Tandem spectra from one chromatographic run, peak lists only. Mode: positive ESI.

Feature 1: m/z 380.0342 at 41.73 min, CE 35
311.976:100%|311.034:41%|310.061:21%|313.115:11%

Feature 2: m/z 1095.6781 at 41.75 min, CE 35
1038.673:100%|912.322:52%|897.176:41%|1078.717:40%|1076.381:38%|609.397:34%|1075.398:33%|898.276:33%|810.410:31%|1058.977:27%

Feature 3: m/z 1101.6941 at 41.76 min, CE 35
665.277:100%|1043.386:32%|1083.590:26%|647.192:22%|666.364:21%|485.251:14%|892.327:12%|1084.678:9%|486.219:9%|607.256:9%

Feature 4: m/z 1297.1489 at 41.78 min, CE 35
810.367:100%|1259.621:97%|1249.679:76%|830.465:76%|1258.740:74%|1256.375:71%|1273.076:66%|1202.522:65%|1238.230:64%|875.775:64%

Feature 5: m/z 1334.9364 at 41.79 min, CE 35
609.209:100%|810.250:93%|1286.582:81%|1296.562:75%|1279.562:69%|1043.652:65%|1109.633:63%|610.122:60%|1258.801:59%|1298.500:57%

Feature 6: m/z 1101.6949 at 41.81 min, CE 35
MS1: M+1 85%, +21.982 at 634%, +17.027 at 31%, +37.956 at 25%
665.259:100%|666.294:37%|1043.353:34%|1083.538:19%|647.274:19%|1044.396:18%|892.334:15%|485.351:14%|1084.554:14%|486.267:11%

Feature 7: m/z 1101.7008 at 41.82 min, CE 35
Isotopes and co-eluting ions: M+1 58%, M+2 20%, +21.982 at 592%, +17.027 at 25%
665.263:100%|1043.408:37%|1083.515:27%|666.352:23%|647.216:17%|892.358:14%|485.294:12%|1084.602:9%|607.311:9%|486.251:9%

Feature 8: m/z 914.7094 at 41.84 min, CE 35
894.374:100%|567.208:83%|881.319:77%|877.229:74%|880.213:69%|895.400:69%|878.073:64%|893.684:59%|750.402:54%|897.161:48%

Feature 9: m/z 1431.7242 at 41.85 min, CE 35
1393.299:100%|1125.253:79%|1363.595:69%|1394.236:67%|609.491:66%|1377.114:60%|1331.016:53%|1361.309:52%|1412.062:50%|1231.387:49%

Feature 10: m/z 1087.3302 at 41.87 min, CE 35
1029.521:100%|1069.118:84%|1049.992:66%|1069.888:66%|665.319:62%|811.001:58%|876.566:44%|1039.668:37%|967.880:36%|1051.129:35%

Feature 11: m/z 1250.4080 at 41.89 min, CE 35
609.170:100%|1123.692:75%|811.137:32%|1232.686:31%|1086.468:25%|810.291:23%|1212.250:22%|1230.384:21%|610.376:21%|1087.343:20%

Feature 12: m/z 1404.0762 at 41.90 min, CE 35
1366.668:100%|1369.718:54%|1334.295:45%|832.499:41%|1145.464:41%|1178.675:40%|1347.172:36%|609.141:35%|1364.918:33%|1311.042:33%

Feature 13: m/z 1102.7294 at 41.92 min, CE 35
665.253:100%|666.227:33%|1083.567:26%|1043.417:25%|1044.448:22%|647.235:18%|1084.529:13%|892.357:12%|485.284:11%|607.341:9%

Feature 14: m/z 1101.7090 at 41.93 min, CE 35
665.261:100%|1043.360:33%|666.379:29%|647.269:24%|1083.444:23%|485.214:15%|892.397:14%|1084.632:12%|486.250:11%|1044.430:9%

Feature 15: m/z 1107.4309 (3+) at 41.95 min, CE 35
1077.634:100%|948.519:42%|1078.696:36%|994.642:35%|863.455:32%|749.382:21%|896.465:21%|949.560:21%|722.390:19%|995.582:18%

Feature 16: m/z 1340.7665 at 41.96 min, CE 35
609.312:100%|610.114:57%|1302.861:50%|1307.458:35%|1294.506:34%|810.482:31%|1303.895:30%|1306.382:25%|1177.603:24%|1159.573:24%

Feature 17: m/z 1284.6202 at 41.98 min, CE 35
810.752:100%|1246.425:35%|830.828:31%|1178.581:29%|811.504:29%|1248.247:28%|1236.916:28%|879.381:26%|1250.553:26%|1251.480:23%

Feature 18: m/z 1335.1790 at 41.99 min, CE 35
609.267:100%|810.362:37%|1297.699:30%|1298.866:29%|1308.136:28%|1233.888:20%|610.351:19%|1004.502:19%|1314.353:19%|1296.390:18%

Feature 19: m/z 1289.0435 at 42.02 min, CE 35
1251.474:100%|1242.152:87%|810.695:85%|1223.826:68%|1268.254:61%|1249.905:56%|811.402:47%|1260.541:46%|609.322:46%|1139.297:39%

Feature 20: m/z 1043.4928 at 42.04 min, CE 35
829.545:100%|830.444:55%|834.423:52%|1005.170:45%|1006.195:44%|1025.145:38%|1007.223:35%|485.340:33%|1023.589:32%|880.336:30%

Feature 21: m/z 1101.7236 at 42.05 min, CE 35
665.254:100%|1043.383:36%|666.264:24%|1083.525:24%|647.246:22%|892.385:13%|1084.702:13%|485.360:12%|486.295:7%|1044.396:7%

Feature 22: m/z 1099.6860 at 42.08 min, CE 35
1039.647:100%|1080.607:54%|913.473:44%|1079.580:36%|1040.714:28%|1062.088:28%|810.744:25%|916.987:24%|821.741:22%|936.470:21%

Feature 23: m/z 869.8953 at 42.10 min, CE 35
837.180:100%|823.149:85%|851.479:68%|829.286:63%|850.236:61%|849.165:59%|833.473:53%|852.319:42%|859.137:39%|830.084:39%

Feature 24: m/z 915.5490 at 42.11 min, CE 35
897.410:100%|896.282:100%|895.339:92%|867.483:64%|878.067:58%|879.208:50%|877.298:44%|717.192:40%|893.472:35%|876.358:34%

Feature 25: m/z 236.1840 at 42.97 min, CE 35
178.998:100%|143.166:79%|219.064:52%|194.942:25%

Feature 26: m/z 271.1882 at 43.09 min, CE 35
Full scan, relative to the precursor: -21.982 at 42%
212.116:100%|242.027:34%|230.205:14%|178.105:12%|253.110:12%|258.244:11%|204.065:11%|212.942:6%|244.207:6%|233.250:5%

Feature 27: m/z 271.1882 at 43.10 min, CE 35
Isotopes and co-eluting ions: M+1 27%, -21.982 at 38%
212.195:100%|242.053:70%|235.031:25%|206.046:22%|204.040:20%|179.161:19%|229.271:13%|153.184:11%|215.261:11%|168.138:8%

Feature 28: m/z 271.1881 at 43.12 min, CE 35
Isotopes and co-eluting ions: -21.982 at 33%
241.936:100%|212.140:77%|229.092:42%|207.928:19%|244.246:18%|213.058:17%|250.933:13%|252.813:13%|206.233:12%|168.074:12%

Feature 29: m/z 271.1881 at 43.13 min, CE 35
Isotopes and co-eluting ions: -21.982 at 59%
242.098:100%|205.850:97%|212.104:81%|195.216:44%|213.001:39%|203.912:39%|230.059:29%|214.983:26%|186.039:24%|214.111:22%

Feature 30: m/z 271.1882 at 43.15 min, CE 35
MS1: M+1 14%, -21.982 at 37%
242.253:100%|244.232:87%|169.157:77%|165.200:53%|203.967:43%|253.041:41%|167.166:22%

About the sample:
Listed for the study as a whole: Arabidopsis thaliana, blank sample
MS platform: LTQ-FT (Thermo Fisher Scientific)
This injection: genotype: wild-type; ecotype: Col-0; organism: Arabidopsis thaliana; tissue: leaf
Title: Arabidopsis thaliana leaf metabolite analysis
Accession: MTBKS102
